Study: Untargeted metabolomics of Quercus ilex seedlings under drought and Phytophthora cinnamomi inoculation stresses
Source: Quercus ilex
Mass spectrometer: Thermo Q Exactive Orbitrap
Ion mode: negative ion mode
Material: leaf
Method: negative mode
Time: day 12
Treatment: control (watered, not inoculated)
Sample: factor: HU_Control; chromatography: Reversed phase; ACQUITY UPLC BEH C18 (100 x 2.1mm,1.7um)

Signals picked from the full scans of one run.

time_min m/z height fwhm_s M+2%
4.88 305.1603 8.6e5 3 -
4.88 444.1298 8.3e5 3 -
4.89 112.4205 8.2e5 2 -
4.90 525.1605 1.4e6 2 -
4.90 307.0855 1.1e6 2 -
4.90 451.2182 3.6e6 4 -
4.90 448.1819 3.0e6 5 -
4.90 517.2646 2.7e6 2 -
4.90 517.1375 1.8e6 4 -
4.90 539.1764 1.3e6 5 -
4.90 449.1085 7.8e5 2 -
4.91 357.1186 2.3e6 3 -
4.91 313.0562 5.1e6 3 -
4.91 78.9589 2.5e6 2 -
4.91 197.0453 1.5e6 3 -
4.91 545.1633 8.7e5 3 -
4.91 113.5556 8.5e5 4 -
4.92 523.1448 8.6e5 3 -
4.92 505.0962 3.3e6 3 -
4.92 927.1103 2.1e6 3 19
4.92 110.9756 1.8e6 3 -
4.92 629.0777 1.7e6 3 -
4.92 531.0385 1.5e6 4 -
4.92 407.1918 1.3e6 3 -
4.92 459.0907 1.1e6 3 -
4.93 201.1131 4.6e6 3 -
4.93 441.0823 4.1e6 3 -
4.93 437.1085 1.9e6 3 -
4.93 511.2386 1.1e6 3 -
4.93 181.0505 3.0e6 3 -
4.93 407.1093 1.5e6 4 -
4.93 489.0801 1.4e6 3 -
4.94 281.1392 4.8e6 3 -
4.94 305.1239 2.2e6 3 -
4.94 503.1223 2.1e6 5 -
4.94 551.1507 1.9e6 5 -
4.94 497.1695 1.3e6 4 -
4.94 817.3855 1.1e6 2 -
4.94 427.0793 9.0e5 3 34
4.94 530.1084 8.1e5 3 -
4.94 471.1714 1.4e6 2 -
4.94 215.0923 8.0e5 3 -
4.94 551.1969 7.6e5 3 -
4.95 289.1655 5.4e6 3 -
4.95 112.9820 2.8e6 8 -
4.95 119.0500 1.9e6 1 -
4.96 537.2181 1.2e6 3 -
4.96 447.1504 8.0e5 6 -
4.96 113.5560 7.9e5 7 -
4.96 112.4190 7.8e5 5 -
4.96 481.1713 4.4e6 3 -
4.96 495.1506 2.1e6 3 -
4.96 175.0974 1.3e6 3 -
4.96 443.1555 1.0e6 3 -
4.96 529.2132 8.7e5 3 -
4.97 451.1242 3.6e6 3 -
4.97 164.9568 6.0e6 38 -
4.97 239.0923 4.1e6 3 -
4.97 407.0617 1.7e6 3 -
4.97 565.1168 1.1e6 3 -
4.97 434.1064 7.7e5 3 -
4.97 575.1532 7.5e5 2 -
4.98 523.1815 6.7e6 3 -
4.98 405.1300 3.5e6 3 -
4.98 257.1029 1.3e6 3 -
4.98 615.2289 1.2e6 2 -
4.98 113.9887 7.6e6 10 -
4.98 391.1607 2.7e6 3 -
4.98 361.1402 1.3e6 3 -
4.98 539.1762 1.0e6 6 -
4.98 305.0300 9.4e5 3 -
4.98 311.0382 8.1e5 3 -
4.98 197.0453 7.7e5 3 -
4.99 509.2232 2.0e6 3 -
4.99 553.1922 7.8e5 3 -
5.00 463.2548 1.4e6 2 -
5.01 583.1850 5.4e6 3 6
5.01 555.0750 4.9e6 3 6
5.01 567.1691 2.8e6 3 -
5.01 385.1137 2.7e6 3 6
5.01 539.0592 1.6e6 3 -
5.01 469.1922 1.6e6 3 -
5.01 477.0592 1.4e6 3 33
5.01 505.1693 1.3e6 3 32
5.01 339.1291 1.2e6 3 -
5.01 509.0695 8.1e5 3 -
5.01 613.1921 6.2e6 3 8
5.01 427.1817 3.3e6 3 -
5.01 112.9816 2.8e6 9 -
5.01 78.9590 2.6e6 7 -
5.01 161.0242 1.1e6 3 -
5.02 525.2183 2.5e6 3 -
5.02 439.0854 3.6e6 3 -
5.02 469.0750 2.6e6 3 -
5.02 571.2021 7.8e5 3 -
5.03 379.1142 1.2e6 3 -
5.03 475.1459 1.1e6 3 -
5.03 525.1971 1.0e6 3 16
5.03 491.0570 7.9e5 3 -
5.04 443.1555 6.2e6 3 4
5.04 435.2234 1.9e6 4 -
5.04 465.1974 1.3e6 3 -
5.04 429.0824 1.1e6 3 -
5.04 553.2133 7.6e5 3 -
5.05 643.2025 1.9e6 3 11
5.05 379.1969 1.1e6 3 -
5.05 199.0974 8.0e5 3 -
5.05 112.4192 7.7e5 7 -
5.05 551.1508 1.2e6 3 -
5.05 385.1864 1.1e6 2 -
5.05 537.2184 8.3e5 4 -
5.06 421.1631 7.3e6 3 28
5.06 448.1818 1.7e6 3 -
5.06 517.1374 1.0e6 3 -
5.07 591.1503 7.1e6 3 7
5.07 451.2182 5.5e6 5 5
5.07 519.2053 1.3e6 5 -
5.07 112.9815 2.5e6 5 -
5.07 451.1030 9.1e5 3 -
5.07 389.1447 8.1e5 3 -
5.08 171.0661 2.1e6 3 -
5.08 485.1878 1.7e6 2 -
5.08 127.0763 1.2e6 3 -
5.08 677.0594 7.7e5 3 -
5.09 293.1005 9.6e5 3 -
5.09 417.1400 8.0e5 3 -
5.09 479.1192 7.8e5 3 -
5.09 113.9887 7.6e6 4 -
5.09 164.9568 5.5e6 2 -
5.09 78.9590 2.5e6 3 -
5.09 493.1348 2.2e6 3 -
5.10 557.2233 1.0e6 3 -
5.10 607.1274 9.6e5 3 -
5.10 495.2082 4.7e6 3 7
5.10 206.0820 2.9e6 3 -
5.10 553.1918 8.9e5 3 -
5.10 447.1868 8.1e5 3 -
5.11 487.1009 5.5e6 3 5
5.11 425.1007 3.0e6 3 31
5.11 227.0708 2.8e6 3 -
5.11 585.2183 1.7e6 3 -
5.11 563.2337 1.5e6 3 -
5.11 525.2181 1.3e6 3 -
5.11 453.1013 1.2e6 3 -
5.11 631.2218 8.5e5 2 -
5.11 483.0908 7.9e5 3 -
5.11 563.1960 7.8e5 3 -
5.11 389.1239 7.4e6 3 4
5.11 627.2290 5.0e6 3 7
5.11 581.2228 2.5e6 2 8
5.11 470.9864 2.1e6 3 58
5.11 356.9935 1.5e6 3 68
5.11 452.1192 1.0e6 3 -
5.11 555.0883 7.9e5 3 -
5.12 501.1956 1.7e6 2 -
5.12 625.1405 1.6e6 3 -
5.12 113.9887 7.1e6 2 -
5.12 433.2077 5.8e6 3 -
5.12 465.1034 3.0e6 3 5
5.12 78.9590 2.6e6 11 -
5.13 301.1191 6.6e6 2 -
5.13 415.1120 1.4e6 2 -
5.13 537.1973 9.6e5 3 -
5.13 182.0820 9.1e5 3 -
5.13 461.1662 4.3e6 4 3
5.13 503.2110 2.3e6 2 -
5.13 441.1610 1.9e6 3 -
5.13 449.1087 1.5e6 3 -
5.13 477.0680 1.1e6 3 -
5.13 217.1079 7.5e5 3 -
5.14 521.1770 2.8e6 3 9
5.14 337.0927 1.2e6 3 -
5.15 199.0974 4.4e6 3 -
5.15 555.0744 1.1e6 3 -
5.15 441.0824 3.5e6 3 4
5.15 235.9259 2.5e6 131 -
5.15 611.1225 2.3e6 3 -
5.16 497.1298 5.7e6 3 5
5.16 417.0437 5.6e6 3 3
5.16 427.1816 1.8e6 3 -
5.16 301.0355 8.3e5 3 -
5.16 164.9568 6.4e6 47 -
5.16 565.1170 2.2e6 3 7
5.16 451.1243 2.1e6 3 -
5.16 555.2072 1.4e6 2 -
5.16 553.2134 1.1e6 3 -
5.16 398.0877 1.1e6 3 -
5.16 463.1470 9.6e5 3 -
5.16 233.0429 9.4e5 3 -
5.17 403.1606 3.5e6 3 -
5.17 477.1123 1.1e6 2 -
5.17 443.0593 8.5e5 3 -
5.17 197.0454 8.4e5 3 -
5.17 329.0664 8.3e5 3 -
5.17 445.1688 7.0e6 3 3
5.17 367.1524 1.9e6 3 29
5.17 429.1527 1.5e6 3 -
5.17 307.1031 1.0e6 3 -
5.17 535.2026 8.8e5 3 -
5.18 627.2289 1.8e6 3 11
